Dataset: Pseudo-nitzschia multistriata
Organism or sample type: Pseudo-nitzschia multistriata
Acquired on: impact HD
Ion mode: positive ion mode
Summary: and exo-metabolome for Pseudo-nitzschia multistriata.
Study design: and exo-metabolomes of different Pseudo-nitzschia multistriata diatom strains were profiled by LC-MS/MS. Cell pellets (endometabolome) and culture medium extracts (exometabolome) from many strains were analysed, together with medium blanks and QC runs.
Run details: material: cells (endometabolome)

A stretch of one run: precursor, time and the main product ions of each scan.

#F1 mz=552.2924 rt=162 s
	[104.0729] 17
	[184.0497] 100
	[185.0540] 5
	[278.1765] 23
	[552.2922] 10

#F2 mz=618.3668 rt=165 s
	[278.1752] 100
	[279.1779] 22
	[393.9638] 12
	[413.9703] 9
	[415.9672] 10
	[455.9812] 16
	[475.9892] 13
	[477.9856] 26
	[540.0032] 71
	[558.0159] 21

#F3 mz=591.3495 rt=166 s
	[105.0351] 1
	[117.0372] 2
	[191.0628] 1
	[205.0796] 1
	[233.1139] 12
	[234.1165] 2
	[278.1750] 100
	[279.1782] 21
	[280.1830] 2

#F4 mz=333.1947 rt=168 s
	[81.0312] 5
	[107.0536] 7
	[109.0675] 100
	[110.0708] 14
	[119.0291] 5
	[127.0802] 7
	[135.0503] 26
	[137.0707] 5
	[163.0477] 11
	[197.1093] 5

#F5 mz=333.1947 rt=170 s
	[107.0510] 10
	[109.0676] 100
	[110.0709] 12
	[117.0401] 6
	[119.0524] 5
	[127.0830] 7
	[135.0514] 57
	[136.0574] 6
	[163.0479] 23
	[167.1163] 6

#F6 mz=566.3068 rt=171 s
	[104.0732] 15
	[124.9685] 5
	[184.0497] 100
	[355.1787] 4
	[537.3007] 5
	[563.3428] 3
	[566.3029] 8

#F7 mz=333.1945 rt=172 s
	[81.0307] 6
	[105.0371] 8
	[107.0518] 17
	[109.0677] 100
	[110.0699] 12
	[117.0393] 6
	[133.0710] 6
	[135.0501] 45
	[149.0703] 6
	[163.0496] 21

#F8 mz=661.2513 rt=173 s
	[559.2133] 19
	[560.2194] 13
	[561.2296] 5
	[587.2228] 12
	[589.2092] 5
	[619.2413] 100
	[620.2446] 44
	[621.2408] 20
	[622.2441] 7
	[661.2513] 29

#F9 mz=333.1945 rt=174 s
	[85.0630] 5
	[91.0175] 5
	[105.0384] 5
	[107.0522] 23
	[109.0680] 100
	[110.0704] 11
	[127.0806] 5
	[135.0513] 28
	[163.0503] 20
	[164.0546] 4

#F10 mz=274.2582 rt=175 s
	[70.0246] 3
	[88.0387] 12
	[102.0570] 5
	[106.0521] 13
	[133.0705] 3
	[205.0797] 3
	[230.2287] 6
	[233.1143] 3
	[256.2461] 22
	[274.2595] 100

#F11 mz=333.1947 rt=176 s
	[81.0315] 4
	[105.0356] 4
	[107.0512] 11
	[109.0673] 100
	[110.0724] 7
	[117.0382] 6
	[127.0817] 3
	[135.0505] 42
	[137.0655] 7
	[163.0497] 13

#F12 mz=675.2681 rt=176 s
	[497.1764] 5
	[557.1998] 5
	[643.2403] 16
	[644.2480] 30
	[645.2484] 18
	[646.2503] 7
	[657.2546] 20
	[658.2595] 10
	[659.2565] 5
	[675.2676] 100

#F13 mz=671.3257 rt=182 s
	[123.0481] 2
	[184.0475] 4
	[195.0772] 2
	[215.1576] 2
	[253.1220] 3
	[508.2112] 2
	[509.2660] 12
	[510.2748] 7
	[621.2278] 3
	[671.3264] 100

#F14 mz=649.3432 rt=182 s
	[121.0673] 12
	[135.0853] 31
	[149.1043] 27
	[163.0340] 21
	[173.1075] 21
	[215.1584] 82
	[216.1620] 19
	[233.1709] 100
	[307.2148] 20
	[325.2238] 21

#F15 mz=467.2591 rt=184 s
	[84.9906] 60
	[91.0177] 97
	[93.0338] 55
	[96.9930] 68
	[105.0360] 100
	[127.0078] 62
	[131.0560] 45
	[133.0711] 92
	[147.0887] 58
	[305.1998] 94

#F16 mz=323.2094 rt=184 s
	[91.0182] 48
	[105.0357] 57
	[119.0532] 58
	[121.0695] 54
	[131.0548] 48
	[133.0708] 100
	[135.0873] 54
	[147.0885] 69
	[171.0916] 53
	[213.1434] 48

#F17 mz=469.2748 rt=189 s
	[84.9908] 41
	[91.0172] 39
	[93.0342] 68
	[96.9927] 80
	[107.0518] 52
	[127.0080] 63
	[135.0870] 91
	[184.0497] 100
	[215.1598] 48
	[307.2134] 89

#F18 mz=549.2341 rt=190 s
	[119.0519] 10
	[121.0692] 12
	[133.0719] 44
	[135.0883] 25
	[145.0734] 18
	[147.0882] 34
	[213.1438] 49
	[231.1551] 100
	[232.1589] 15
	[323.2089] 23

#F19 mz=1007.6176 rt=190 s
	[104.0726] 29
	[184.0500] 48
	[492.3038] 100
	[493.3107] 25
	[509.2642] 12
	[516.3018] 40
	[517.3049] 14
	[518.3218] 32
	[521.2681] 9
	[525.2422] 32

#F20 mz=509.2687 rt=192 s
	[86.0586] 1
	[124.9693] 1
	[128.0078] 1
	[149.1045] 1
	[184.0497] 27
	[185.0504] 1
	[186.0543] 1
	[347.2114] 1
	[507.2571] 1
	[509.2687] 100

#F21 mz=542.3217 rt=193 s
	[86.0592] 6
	[104.0727] 20
	[105.0762] 2
	[124.9685] 8
	[184.0498] 100
	[185.0528] 6
	[258.0939] 2
	[481.2272] 2
	[524.3118] 3
	[542.3221] 11

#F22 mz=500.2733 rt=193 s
	[117.0380] 16
	[119.0542] 18
	[131.0551] 16
	[135.0882] 15
	[184.0504] 100
	[185.0526] 60
	[186.0543] 52
	[187.0576] 18
	[328.2532] 28
	[359.2485] 41

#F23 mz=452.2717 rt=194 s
	[81.0333] 3
	[95.0501] 4
	[107.0489] 3
	[121.0693] 4
	[135.0868] 8
	[149.1040] 3
	[238.2106] 3
	[280.2488] 13
	[311.2456] 100
	[312.2472] 26

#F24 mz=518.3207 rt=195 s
	[86.0589] 6
	[104.0726] 24
	[124.9682] 8
	[146.9537] 3
	[184.0497] 100
	[185.0537] 5
	[311.2457] 4
	[457.2267] 18
	[458.2319] 3
	[518.3211] 9

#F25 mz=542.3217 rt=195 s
	[86.0593] 6
	[104.0725] 13
	[124.9687] 11
	[144.0723] 1
	[184.0498] 100
	[185.0529] 5
	[258.0929] 2
	[481.2232] 1
	[524.3122] 2
	[542.3234] 5

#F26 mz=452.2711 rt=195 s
	[97.0657] 5
	[121.0696] 3
	[135.0856] 4
	[154.9825] 4
	[172.9969] 3
	[280.2484] 25
	[281.2527] 5
	[299.2406] 3
	[311.2444] 100
	[312.2502] 18

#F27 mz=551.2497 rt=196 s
	[135.0875] 31
	[147.0893] 25
	[149.1040] 39
	[159.0905] 16
	[173.1067] 15
	[215.1596] 57
	[216.1626] 20
	[233.1716] 100
	[325.2279] 13
	[548.3827] 19

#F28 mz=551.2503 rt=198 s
	[135.0870] 18
	[149.1055] 14
	[184.0497] 38
	[194.9821] 17
	[215.1586] 47
	[233.1700] 47
	[407.2491] 13
	[488.2266] 16
	[505.2283] 100
	[506.2335] 35

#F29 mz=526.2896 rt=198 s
	[91.0173] 13
	[93.0342] 11
	[105.0356] 19
	[119.0532] 18
	[131.0554] 24
	[133.0709] 13
	[145.0728] 17
	[354.2686] 27
	[385.2649] 100
	[386.2675] 28

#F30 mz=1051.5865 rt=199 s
	[385.2642] 95
	[386.2697] 19
	[508.2775] 28
	[520.3354] 17
	[521.3405] 16
	[522.3460] 11
	[526.2910] 100
	[527.2924] 27
	[528.2925] 7
	[568.3398] 19
